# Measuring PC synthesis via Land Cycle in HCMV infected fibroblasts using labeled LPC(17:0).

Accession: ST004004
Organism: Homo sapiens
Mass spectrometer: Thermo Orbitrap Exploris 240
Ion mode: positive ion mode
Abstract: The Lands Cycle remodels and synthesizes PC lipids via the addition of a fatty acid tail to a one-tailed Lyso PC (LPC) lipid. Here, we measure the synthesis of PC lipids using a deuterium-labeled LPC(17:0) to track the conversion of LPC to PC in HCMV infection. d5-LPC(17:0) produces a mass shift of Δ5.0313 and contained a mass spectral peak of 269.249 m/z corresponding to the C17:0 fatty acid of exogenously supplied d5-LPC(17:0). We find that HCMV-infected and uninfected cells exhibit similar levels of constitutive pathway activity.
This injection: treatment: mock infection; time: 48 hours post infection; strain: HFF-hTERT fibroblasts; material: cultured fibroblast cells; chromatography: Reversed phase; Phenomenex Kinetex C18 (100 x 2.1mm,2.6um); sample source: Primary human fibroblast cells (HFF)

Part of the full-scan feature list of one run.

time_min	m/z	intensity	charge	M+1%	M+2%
8.58	891.6513	1.6e5	1	49	-
8.58	521.3666	7.2e4	-	-	-
8.58	660.5924	6.6e4	-	-	-
8.58	358.3679	5.6e4	-	-	-
8.59	724.5271	4.1e5	1	45	-
8.59	590.5869	3.2e5	1	59	-
8.59	622.6130	2.1e5	1	63	-
8.59	608.5976	2.1e5	-	-	-
8.59	630.5796	1.6e5	-	-	-
8.59	904.6389	1.6e5	1	54	-
8.59	865.6502	6.4e4	-	-	-
8.59	881.6237	6.3e4	-	-	-
8.59	973.6552	5.9e4	-	-	-
8.61	848.6943	4.5e5	1	52	108
8.61	826.7123	4.3e5	-	-	-
8.61	666.6392	2.1e5	1	47	-
8.61	783.6532	1.3e5	-	-	-
8.61	848.6517	9.9e4	-	-	-
8.61	848.6132	7.2e4	-	-	-
8.61	503.3559	6.7e4	-	-	-
8.61	738.5426	6.6e4	-	-	-
8.61	642.3423	5.6e4	-	-	-
8.62	794.6858	4.6e5	1	49	-
8.62	854.6621	4.3e5	1	56	-
8.62	913.8165	2.9e5	1	61	-
8.62	339.2892	1.8e5	-	-	-
8.62	780.5871	1.7e5	-	-	-
8.62	658.5982	1.3e5	-	-	-
8.63	643.5269	6.0e5	1	40	-
8.63	758.6050	4.9e5	1	52	-
8.63	917.6673	1.5e5	-	-	-
8.63	663.5531	1.1e5	-	-	-
8.63	774.5426	9.8e4	-	-	-
8.63	708.6497	7.2e4	-	-	-
8.63	716.5585	6.1e4	-	-	-
8.63	802.5692	6.0e4	-	-	-
8.63	566.5698	5.3e4	-	-	-
8.65	722.6653	4.6e5	1	45	14
8.65	327.2893	3.1e5	-	-	-
8.65	313.2736	2.8e5	-	-	-
8.65	859.6934	2.8e5	-	-	-
8.65	800.6520	2.7e5	-	-	-
8.65	621.4852	1.8e5	-	-	-
8.65	642.6026	1.5e5	-	-	-
8.65	742.6915	1.4e5	1	58	-
8.65	610.5425	1.3e5	-	-	-
8.65	570.5504	1.2e5	-	-	-
8.65	649.5174	1.1e5	-	-	-
8.65	761.7293	7.7e4	-	-	-
8.65	610.4100	7.5e4	-	-	-
8.65	793.6734	7.4e4	-	-	-
8.65	644.5621	7.2e4	-	-	-
8.65	720.5535	6.9e4	-	-	-
8.65	563.4138	6.6e4	-	-	-
8.65	763.6401	5.8e4	-	-	-
8.65	467.2622	5.6e4	-	-	-
8.66	694.7179	6.0e5	1	50	-
8.66	656.5951	4.7e5	1	48	-
8.66	603.5346	4.0e5	1	58	-
8.66	735.7333	2.6e5	1	57	-
8.66	680.7022	2.5e5	-	-	-
8.66	838.7110	2.4e5	1	47	-
8.66	670.6340	2.0e5	-	-	-
8.66	728.6558	1.7e5	-	-	-
8.66	825.6561	1.5e5	-	-	-
8.66	812.6521	1.5e5	-	-	-
8.66	713.5863	1.3e5	1	46	-
8.66	781.5907	8.2e4	-	-	-
8.66	312.3261	6.1e4	-	-	-
8.67	662.5715	3.7e5	1	39	-
8.67	860.6953	2.8e5	1	69	-
8.67	750.5425	2.5e5	1	50	-
8.67	746.6652	1.5e5	-	-	-
8.67	930.6543	1.2e5	-	-	-
8.67	893.6820	9.0e4	-	-	-
8.67	918.6713	8.1e4	-	-	-
8.67	721.5942	7.0e4	-	-	-
8.67	777.5465	5.8e4	-	-	-
8.69	843.6655	6.1e5	1	32	-
8.69	667.5269	2.4e5	-	-	-
8.69	847.6943	2.4e5	-	-	-
8.69	818.6034	5.6e4	-	-	-
8.70	652.5567	7.0e4	-	-	-
8.70	807.6066	6.1e4	-	-	-
8.70	798.5248	5.2e4	-	-	-
8.71	892.7587	9.3e4	-	-	-
8.71	874.7482	8.2e4	-	-	-
8.71	772.2731	6.5e4	-	-	-
8.71	410.3477	5.6e4	-	-	-
8.73	790.6547	1.7e5	1	54	-
8.73	924.7039	5.8e4	-	-	-
8.74	632.5971	3.4e5	1	39	-
8.74	650.5715	1.4e5	-	-	-
8.74	522.5244	1.2e5	-	-	-
8.74	834.5226	5.6e4	-	-	-
8.74	762.5273	5.2e4	-	-	-
8.76	710.6653	6.4e5	1	46	-
8.76	825.6816	4.7e5	1	39	-
8.76	631.6030	3.8e5	1	35	34
8.76	636.5583	3.7e5	1	40	-
8.76	706.6129	2.8e5	1	71	-
8.76	610.6131	2.6e5	1	37	-
8.76	715.6966	2.4e5	-	-	-
8.76	596.5659	1.5e5	-	-	-
8.76	339.2892	1.4e5	-	-	-
8.76	668.6183	1.0e5	-	-	-
8.76	647.5015	9.8e4	-	-	-
8.76	754.6712	8.1e4	-	-	-
8.76	647.6014	6.5e4	-	-	-
8.76	748.5269	6.4e4	-	-	-
8.76	688.5871	5.9e4	-	-	-
8.76	845.6767	5.9e4	-	-	-
8.77	814.7122	6.5e5	-	-	-
8.77	836.6941	6.1e5	1	45	-
8.77	591.5346	5.7e5	1	48	-
8.77	730.6915	2.0e5	1	57	-
8.77	651.5533	1.9e5	-	-	-
8.77	642.6179	1.8e5	-	-	-
8.77	660.6287	1.7e5	-	-	-
8.77	853.7153	1.5e5	1	58	-
8.77	762.5427	1.4e5	1	60	-
8.77	942.6552	1.2e5	-	-	-
8.77	762.6376	8.8e4	-	-	-
8.77	682.6114	8.7e4	-	-	-
8.77	756.7069	7.8e4	-	-	-
8.78	880.6772	1.1e5	-	-	-
8.78	892.6779	1.0e5	-	-	-
8.80	918.6546	1.8e5	1	53	-
8.80	922.6583	1.4e5	-	-	-
8.80	724.5271	1.4e5	1	48	-
8.80	973.6555	9.3e4	1	53	-
8.80	789.6557	8.3e4	-	-	-
8.80	277.1797	5.7e4	-	-	-
8.81	851.6967	5.1e5	1	53	-
8.81	905.6678	3.2e5	1	52	19
8.81	721.5946	2.6e5	-	-	-
8.81	586.5918	1.4e5	-	-	-
8.81	895.6392	1.4e5	-	-	-
8.81	618.6182	8.0e4	-	-	-
8.81	967.6385	5.8e4	-	-	-
8.82	723.7333	6.1e5	1	60	-
8.82	636.6287	5.7e5	1	42	-
8.82	738.5426	2.5e5	1	39	-
8.82	648.6093	2.0e5	-	-	-
8.82	749.7293	1.8e5	-	-	-
8.82	716.6395	1.6e5	-	-	-
8.82	709.7177	1.5e5	-	-	-
8.82	681.6023	1.2e5	-	-	-
8.82	658.6106	1.1e5	-	-	-
8.82	660.5689	7.9e4	-	-	-
8.84	830.6631	4.0e5	1	60	-
8.84	808.7014	1.6e5	-	-	-
8.84	664.6240	1.3e5	-	-	-
8.84	762.5894	9.6e4	-	-	-
8.84	740.6396	8.7e4	-	-	-
8.84	685.4352	8.4e4	-	-	-
8.84	919.6832	6.7e4	-	-	-
8.84	798.6808	6.5e4	-	-	-
8.85	663.4957	6.0e5	1	33	-
8.85	724.6445	3.9e5	1	52	-
8.85	669.5771	3.4e5	-	-	-
8.85	732.6284	2.0e5	1	56	-
8.85	625.5396	2.0e5	1	35	-
8.85	864.6997	1.9e5	-	-	-
8.85	715.5091	1.4e5	-	-	-
8.85	850.6671	1.3e5	1	53	-
8.85	850.6285	9.1e4	-	-	-
8.85	766.5801	8.1e4	-	-	-
8.85	881.6809	7.3e4	-	-	-
8.87	577.5166	2.2e5	-	-	-
8.87	766.6549	1.6e5	1	56	-
8.87	852.7273	1.4e5	-	-	-
8.87	657.5425	9.3e4	-	-	-
8.87	703.6965	9.2e4	-	-	-
8.87	885.7087	8.2e4	-	-	-
8.87	906.2581	7.3e4	-	-	-
8.87	896.6424	7.2e4	-	-	-
8.87	677.5686	6.6e4	-	-	-
8.87	402.2082	6.3e4	-	-	-
8.88	674.6242	6.5e5	1	58	-
8.88	327.2892	5.6e5	-	-	-
8.88	696.6056	5.4e5	1	39	-
8.88	735.7331	4.9e5	1	52	-
8.88	612.6072	3.7e5	1	35	-
8.88	686.5840	3.1e5	-	-	-
8.88	702.5427	2.9e5	1	46	-
8.88	774.7480	2.4e5	-	-	-
8.88	695.6101	1.6e5	-	-	-
8.88	726.5428	1.6e5	-	-	-
8.88	826.6676	1.5e5	-	-	-
8.88	584.5659	1.5e5	-	-	-
8.88	707.7017	1.4e5	-	-	-
8.88	663.5331	1.4e5	-	-	-
8.88	874.7112	1.4e5	-	-	-
8.88	761.7291	1.3e5	-	-	-
8.88	692.6353	1.1e5	-	-	-
8.88	764.5582	1.0e5	-	-	-
8.88	810.6362	1.0e5	-	-	-
8.88	899.6511	1.0e5	-	-	-
8.88	944.6701	9.2e4	1	89	-
8.88	714.6175	8.6e4	-	-	-
8.88	1060.8867	7.3e4	-	-	-
8.88	923.6618	6.0e4	-	-	-
8.89	868.6778	4.0e5	1	58	20
8.89	692.6657	2.3e5	-	-	-
8.89	1267.1488	2.0e5	1	102	-
8.89	788.6521	1.9e5	-	-	-
8.89	673.6295	1.6e5	-	-	-
8.89	624.5581	1.3e5	-	-	-
8.89	658.5777	1.3e5	-	-	-
8.89	882.6543	1.2e5	-	-	-
8.89	597.5450	1.1e5	-	-	-
8.89	738.5980	1.0e5	-	-	-
8.89	1244.0598	7.5e4	-	-	-
8.89	762.5272	5.4e4	-	-	-
8.91	635.5007	5.7e5	1	38	-
8.91	684.6494	5.4e5	1	34	-
8.91	534.5244	4.2e5	1	38	-
8.91	863.6964	2.9e5	-	-	-
8.91	742.6718	2.1e5	1	66	-
8.91	835.6940	2.1e5	-	-	-
8.91	687.5138	1.6e5	-	-	-
8.91	652.5871	1.2e5	-	-	-
8.91	873.7088	9.5e4	-	-	-
8.92	341.3049	4.4e5	1	22	-
8.92	656.6185	4.0e5	1	46	-
8.92	313.2736	2.7e5	-	-	-
8.92	1216.0644	2.5e5	1	89	-
8.92	665.5690	2.0e5	1	43	-
8.92	696.6494	1.5e5	-	-	-
8.92	780.5503	8.8e4	-	-	-
8.92	814.6680	7.6e4	-	-	-
8.92	1009.8032	7.5e4	-	-	-
8.93	857.6812	2.0e5	-	-	-
8.93	784.6654	1.3e5	1	42	-
8.93	850.7479	9.1e4	-	-	-
8.93	771.6093	6.9e4	-	-	-
8.93	758.6051	5.9e4	-	-	-
8.95	579.5822	2.5e5	1	44	-
8.95	861.7093	1.5e5	-	-	-
8.95	827.6723	8.2e4	-	-	-
8.95	811.6023	5.5e4	-	-	-
8.96	606.6183	2.5e5	1	50	-
8.96	603.5327	1.4e5	-	-	-
8.96	563.5396	1.1e5	-	-	-
8.96	728.5584	8.6e4	-	-	-
8.96	956.6705	7.7e4	-	-	-
8.96	682.6703	6.4e4	-	-	-
8.96	908.7901	6.1e4	-	-	-
8.96	748.5269	6.0e4	-	-	-
8.97	828.7277	3.3e5	-	-	-
8.97	664.5873	3.2e5	1	50	-
8.97	646.6108	2.5e5	-	-	-
8.97	850.7096	2.2e5	1	55	-
8.97	725.7491	1.2e5	-	-	-
8.97	581.5503	1.0e5	-	-	-
8.97	762.5425	7.5e4	-	-	-
8.99	669.5426	2.2e5	1	65	-
8.99	748.6806	1.7e5	1	62	-
8.99	339.2893	1.2e5	-	-	-
8.99	876.7638	8.4e4	1	60	-
8.99	824.6965	7.6e4	-	-	-
8.99	776.5577	7.4e4	-	-	-
8.99	661.5166	7.1e4	-	-	-
8.99	710.6653	7.1e4	-	-	-
8.99	718.5743	5.3e4	-	-	-
9.00	605.5502	5.0e5	1	37	-
9.00	724.6809	4.3e5	1	51	-
9.00	656.6337	2.6e5	1	49	-
9.00	674.6439	2.6e5	1	60	-
9.00	856.6780	2.5e5	-	-	-
9.00	536.5401	2.1e5	-	-	-
9.00	691.5266	1.9e5	1	42	-
9.00	668.6550	1.9e5	1	43	-
9.00	744.7071	1.8e5	1	45	-
9.00	696.6257	1.5e5	1	59	-
9.00	894.6934	1.2e5	1	71	-
9.00	902.7197	5.3e4	-	-	-
9.00	776.7671	5.0e4	-	-	-
9.02	740.6759	5.1e5	1	46	13
9.02	660.6139	2.1e5	1	43	-
9.02	752.6754	1.7e5	1	64	-
9.02	840.7004	1.5e5	-	-	-
9.02	752.5580	1.5e5	1	51	-
9.02	932.6701	1.4e5	1	51	-
9.02	724.5268	1.3e5	-	-	-
9.02	668.5821	1.2e5	1	39	-
9.02	954.6522	7.8e4	-	-	-
9.02	299.0616	4.9e4	-	-	-
9.03	632.6339	5.3e5	1	46	9
9.03	509.4563	3.9e5	1	34	-
9.04	672.6261	5.2e5	1	45	-
9.04	751.7645	2.7e5	1	45	-
9.04	792.6705	1.7e5	1	64	-
9.04	862.7114	1.4e5	1	52	-
9.04	777.7601	9.1e4	-	-	-
9.04	810.6813	6.6e4	-	-	-
9.06	737.7490	4.3e5	1	58	-
9.06	839.6979	2.6e5	-	-	-
9.06	708.6284	1.3e5	1	68	-
9.06	763.7453	1.0e5	-	-	-
9.06	662.6249	9.5e4	-	-	-
9.06	723.7335	9.0e4	-	-	-
9.06	607.5660	8.7e4	1	51	-
9.06	840.7271	8.6e4	-	-	-
9.06	883.6968	7.0e4	-	-	-
9.06	808.6182	6.1e4	-	-	-
9.07	647.5590	6.8e4	-	-	-
9.07	787.6402	6.4e4	-	-	-
9.07	642.6031	6.0e4	-	-	-
9.07	784.5841	5.4e4	-	-	-
9.08	802.6677	1.8e5	1	49	-
9.08	702.5430	8.3e4	-	-	-
9.08	958.6860	7.2e4	-	-	-
9.08	740.5588	6.6e4	-	-	-
9.08	919.6830	6.5e4	1	92	-
9.08	899.7246	5.3e4	-	-	-
9.10	591.5322	5.4e5	1	37	-
9.10	551.5398	5.3e5	1	36	-
9.10	569.5502	3.7e5	1	43	-
9.10	670.6706	2.3e5	1	49	-
9.10	313.2736	1.2e5	-	-	-
9.10	716.5586	1.2e5	-	-	-
9.10	789.7600	9.8e4	-	-	-
9.10	607.4333	6.7e4	-	-	-
9.10	667.6060	6.0e4	-	-	-
9.10	888.7278	5.3e4	-	-	-
9.10	722.5267	5.2e4	-	-	-
9.11	684.6270	5.8e5	-	-	-
9.11	628.5873	3.9e5	1	34	-
9.11	763.7643	2.8e5	1	50	-
9.11	855.7302	2.4e5	1	60	-
9.11	844.6784	1.7e5	1	72	-
9.11	812.6522	1.1e5	1	50	-
9.11	882.6936	1.0e5	-	-	-
9.11	678.6026	7.1e4	-	-	-
9.11	327.2892	6.6e4	-	-	-
9.11	849.7083	5.7e4	-	-	-
9.11	750.6966	5.7e4	-	-	-
9.11	789.6556	5.6e4	-	-	-
9.11	887.7247	5.2e4	-	-	-
9.12	633.5426	3.0e5	1	40	-
9.12	712.6809	2.1e5	1	40	-
9.12	896.6700	7.2e4	-	-	-
9.12	912.7048	6.1e4	-	-	-
9.12	631.5655	5.9e4	-	-	-
9.14	593.5502	2.8e5	1	44	-
9.14	666.6029	1.1e5	-	-	-
9.15	685.6306	2.4e5	1	28	-
9.15	671.5583	8.7e4	-	-	-
9.15	689.5838	8.1e4	-	-	-
9.15	768.7222	7.0e4	-	-	-
9.15	548.5401	6.6e4	-	-	-
9.17	649.5917	3.6e5	1	49	-
9.17	288.9219	7.6e4	-	-	-
9.19	906.2580	5.4e5	1	73	58
9.19	870.6935	3.6e5	1	51	18
9.19	620.6338	2.1e5	1	50	-
9.19	617.5474	6.8e4	-	-	-
9.21	660.6264	3.0e5	1	42	-
9.21	739.7648	1.4e5	-	-	-
9.21	724.5270	9.0e4	1	61	-
9.21	875.7250	8.2e4	-	-	-
9.21	758.7227	7.4e4	1	50	-
9.22	946.6863	9.9e4	-	-	-
9.22	679.5843	7.8e4	-	-	-
9.22	654.6030	6.6e4	1	46	-
9.22	659.5583	6.0e4	-	-	-
9.23	830.6628	2.5e5	-	-	-
9.23	852.6443	9.4e4	1	68	-
9.25	852.6827	1.3e5	-	-	-
9.25	646.6494	7.0e4	-	-	-
9.26	686.6416	2.0e5	1	40	-
9.26	765.7798	1.2e5	1	57	-
9.28	737.7488	3.7e5	1	55	-
9.28	614.6233	1.9e5	1	55	-
9.28	675.6452	9.6e4	-	-	-
9.28	763.7450	9.5e4	-	-	-
9.28	740.6136	8.8e4	-	-	-
9.28	749.7484	7.9e4	-	-	-
9.28	694.6505	7.2e4	-	-	-
9.28	791.7758	7.1e4	1	80	-
9.28	690.6556	7.1e4	-	-	-
9.28	876.7277	6.8e4	-	-	-
9.28	972.7012	6.1e4	-	-	-
9.28	702.5429	5.8e4	-	-	-
9.29	777.7604	5.9e5	1	53	16
9.29	676.6402	3.8e5	1	56	-
9.29	831.7315	3.2e5	1	66	-
9.29	688.5998	2.3e5	1	44	-
9.29	709.7175	1.4e5	-	-	-
9.29	694.6815	1.2e5	-	-	-
9.29	776.7640	1.2e5	-	-	-
9.29	716.6328	8.4e4	-	-	-
9.29	853.7129	7.5e4	-	-	-
9.29	754.5741	5.6e4	-	-	-
9.29	493.2584	5.1e4	-	-	-
9.30	679.4303	2.5e5	1	51	-
9.30	910.6856	7.4e4	-	-	-
9.32	780.5505	1.7e5	1	43	-
